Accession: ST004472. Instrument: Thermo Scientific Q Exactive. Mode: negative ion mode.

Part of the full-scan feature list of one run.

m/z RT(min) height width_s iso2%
400.071 14.24 1.9e5 11 -
141.123 14.24 1.7e5 7 -
296.952 14.24 1.7e5 6 -
569.005 14.26 6.3e5 33 -
623.981 14.26 4.6e5 6 -
435.151 14.26 3.7e5 8 -
432.045 14.26 3.2e5 11 -
926.965 14.26 3.1e5 6 -
658.975 14.26 2.7e5 11 -
612.008 14.26 2.5e5 7 -
674.972 14.26 2.4e5 9 -
212.090 14.26 2.4e5 7 -
389.290 14.26 1.9e5 12 -
364.059 14.26 1.2e5 8 -
696.988 14.28 4.1e5 24 -
694.005 14.28 2.1e5 7 -
265.016 14.28 2.1e5 21 -
627.978 14.28 1.2e5 11 -
182.012 14.30 4.5e5 14 -
671.081 14.30 2.5e5 4 -
347.045 14.30 2.0e5 9 -
709.978 14.30 2.0e5 12 -
659.000 14.30 1.1e5 12 -
194.946 14.32 6.1e5 15 -
614.985 14.32 4.7e5 19 -
693.064 14.32 3.6e5 11 -
282.975 14.32 3.6e5 7 -
923.097 14.32 3.5e5 12 -
544.038 14.32 3.4e5 7 -
775.066 14.32 3.3e5 8 -
191.019 14.32 3.0e5 15 -
573.018 14.32 2.8e5 5 -
263.475 14.32 2.7e5 10 -
667.042 14.32 2.6e5 7 -
157.011 14.32 2.2e5 13 -
790.048 14.32 1.2e5 9 -
294.983 14.32 1.2e5 5 -
306.196 14.32 1.2e5 11 -
398.020 14.34 6.9e5 6 -
327.552 14.34 3.8e5 9 -
